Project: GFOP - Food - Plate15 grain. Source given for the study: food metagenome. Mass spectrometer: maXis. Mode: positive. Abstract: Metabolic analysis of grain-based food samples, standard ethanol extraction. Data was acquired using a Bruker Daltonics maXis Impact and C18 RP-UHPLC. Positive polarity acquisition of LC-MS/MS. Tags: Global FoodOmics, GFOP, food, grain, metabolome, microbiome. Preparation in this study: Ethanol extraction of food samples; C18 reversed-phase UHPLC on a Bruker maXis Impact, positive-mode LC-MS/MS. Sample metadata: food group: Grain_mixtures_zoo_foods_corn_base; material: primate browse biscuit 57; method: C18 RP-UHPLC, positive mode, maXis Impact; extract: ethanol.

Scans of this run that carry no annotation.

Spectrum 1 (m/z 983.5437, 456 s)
211.1456,1%
358.2144,1%
500.2509,2%
500.7541,1%
603.3511,1%
716.4234,1%
750.4094,1%
962.5567,2%
963.5781,1%
964.5495,1%
981.0386,1%
983.5428,100%

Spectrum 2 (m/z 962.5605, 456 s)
211.1448,31%
245.1315,26%
344.1996,26%
358.2135,100%
359.2182,25%
443.3022,21%
471.2981,57%
505.2834,33%
602.3382,62%
603.3413,22%
604.3510,29%
715.4268,62%
717.4323,24%
814.4907,55%
815.4934,29%
848.4730,27%
862.4928,25%
962.5639,65%

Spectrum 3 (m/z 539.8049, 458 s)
339.1915,3%
363.1903,5%
395.7275,4%
412.7254,11%
413.2252,3%
417.7187,5%
420.2393,3%
434.2371,2%
469.2681,7%
469.7660,4%
476.2745,2%
516.8065,2%
517.2975,3%
525.8081,8%
526.3052,10%
530.7973,3%
531.3090,3%
539.8049,100%

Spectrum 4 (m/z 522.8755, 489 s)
117.0922,51%
337.2054,100%
447.2896,47%

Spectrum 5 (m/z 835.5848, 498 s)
835.4213,3%
835.4907,5%
835.5777,100%

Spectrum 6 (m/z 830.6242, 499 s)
134.0972,20%
157.1219,39%
184.0712,12%
215.1626,13%
244.1332,100%
245.1389,19%
262.1444,75%
362.1973,11%
523.2789,14%
623.3337,9%
784.4122,18%
785.4277,9%
829.0397,16%
830.6267,16%

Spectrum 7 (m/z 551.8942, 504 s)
117.0912,100%
175.1375,75%
389.2607,73%
447.2924,64%
505.3444,95%

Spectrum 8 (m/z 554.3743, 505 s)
389.2491,4%
447.2913,6%
505.3409,5%
554.3718,100%

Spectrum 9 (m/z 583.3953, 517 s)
117.0896,4%
313.2002,3%
389.2553,9%
447.2893,3%
505.3413,3%
583.3920,100%

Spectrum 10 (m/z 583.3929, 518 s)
115.0723,3%
117.0906,6%
331.2141,6%
371.2480,4%
389.2539,5%
447.2959,6%
505.3333,4%
558.0087,3%
583.3944,100%

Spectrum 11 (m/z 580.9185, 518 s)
175.1318,38%
186.1277,41%
255.1566,54%
331.2128,48%
389.2540,86%
447.2929,100%
505.3376,80%
563.3740,49%

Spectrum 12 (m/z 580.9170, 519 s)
117.0924,37%
175.1350,32%
389.2502,90%
390.2543,32%
447.2929,100%
505.3403,43%
563.3785,51%

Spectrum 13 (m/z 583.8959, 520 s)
505.3379,7%
506.3404,4%
563.3737,5%
583.8928,100%

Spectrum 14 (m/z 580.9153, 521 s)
117.0893,100%
389.2444,54%
447.2938,72%

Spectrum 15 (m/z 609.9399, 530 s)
117.0901,100%
175.1372,32%
331.2021,33%
389.2495,55%
505.3380,50%

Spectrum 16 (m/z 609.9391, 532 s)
117.0903,89%
175.1308,29%
313.1995,34%
331.2043,56%
389.2550,74%
447.2938,100%
505.3336,76%
563.3730,29%
564.3716,31%

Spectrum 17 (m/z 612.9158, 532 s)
117.0907,7%
175.1334,3%
186.1276,5%
233.1738,4%
255.1582,3%
331.2120,3%
371.2424,4%
389.2519,5%
429.2922,3%
447.2966,9%
505.3393,9%
506.3347,3%
563.3789,5%
564.3786,3%
612.9178,100%

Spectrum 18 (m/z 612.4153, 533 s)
117.0905,4%
389.2511,4%
390.2518,2%
447.2876,4%
505.3445,4%
564.3896,2%
612.4131,100%

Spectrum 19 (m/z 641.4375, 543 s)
117.0896,3%
175.1349,3%
203.0521,2%
313.1988,3%
389.2491,3%
391.3099,2%
447.2953,4%
505.3307,6%
563.3796,5%
621.4163,3%
641.4352,100%

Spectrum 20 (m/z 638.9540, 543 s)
117.0906,37%
157.1245,33%
175.1349,69%
186.1263,35%
233.1740,44%
371.2475,31%
389.2553,100%
447.3010,82%
448.2990,79%
505.3354,100%
545.3752,33%
563.3785,63%
621.4046,37%

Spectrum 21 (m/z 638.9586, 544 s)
117.0916,49%
157.1013,46%
175.1328,56%
186.1253,48%
233.1740,36%
331.2093,53%
389.2476,77%
447.2944,100%
505.3353,98%
506.3389,37%
563.3802,52%
621.4135,57%

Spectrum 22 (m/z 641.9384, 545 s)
117.0904,3%
157.1024,6%
175.1324,3%
313.2067,3%
331.2078,5%
371.2416,2%
389.2544,5%
390.2562,2%
447.2915,7%
505.3358,4%
563.3798,5%
564.3878,2%
621.4204,3%
622.4262,2%
641.9381,100%

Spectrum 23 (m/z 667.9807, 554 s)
117.0919,44%
175.1349,44%
186.1282,49%
233.1757,27%
313.2044,27%
389.2472,46%
447.2956,27%
505.3411,65%
621.4230,35%
622.0300,100%

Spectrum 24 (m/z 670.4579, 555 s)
117.0905,2%
157.1074,3%
175.1328,2%
186.1273,3%
313.1973,2%
331.2102,2%
371.2358,2%
389.2527,6%
447.2574,1%
447.2942,4%
449.3025,1%
505.3373,5%
563.3758,4%
564.3843,3%
621.4213,3%
622.0332,2%
622.4259,1%
670.4583,100%

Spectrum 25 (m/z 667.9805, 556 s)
117.0921,44%
137.1078,26%
157.1047,41%
175.1336,100%
186.1269,28%
233.1743,31%
313.1998,29%
371.2408,33%
389.2533,64%
447.2897,89%
448.2947,23%
505.3351,78%
506.3424,29%
561.3576,22%
563.3771,65%
621.4193,76%
622.0295,89%
622.4252,28%

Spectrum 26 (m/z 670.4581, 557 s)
117.0919,3%
157.1058,1%
157.1204,1%
175.1307,2%
233.1744,2%
313.2003,2%
331.2072,2%
389.2540,6%
390.2518,1%
447.2950,6%
503.3273,1%
505.3373,6%
506.3405,2%
563.3787,4%
564.3889,1%
621.4178,3%
622.0386,2%
670.4588,100%

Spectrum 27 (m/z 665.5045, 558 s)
115.0741,26%
117.0915,100%
157.1053,42%
175.1351,81%
186.1265,34%
233.1785,37%
313.2070,47%
331.2107,32%
371.2385,33%
389.2483,75%
447.2968,97%
448.3018,34%
505.3368,90%
506.3430,31%
563.3768,79%
621.4236,45%
622.0314,68%
622.4236,33%

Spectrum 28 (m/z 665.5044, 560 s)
117.0922,76%
157.1067,25%
175.1372,39%
233.1781,35%
255.1571,27%
371.2419,24%
389.2534,58%
447.2988,58%
448.3111,25%
505.3380,49%
563.3767,26%
621.4100,28%
622.0297,100%

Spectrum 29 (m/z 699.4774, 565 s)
117.0925,3%
157.1001,2%
175.1346,3%
186.1256,3%
331.2102,3%
389.2526,5%
447.2946,7%
448.2999,2%
505.3367,3%
563.3726,4%
699.4803,100%

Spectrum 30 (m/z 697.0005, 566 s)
115.0744,35%
117.0897,72%
157.1030,52%
175.1312,43%
186.1275,62%
233.1726,52%
291.2159,37%
365.1019,48%
389.2484,62%
429.2814,30%
447.2985,93%
505.3372,95%
563.3774,100%
621.4240,81%
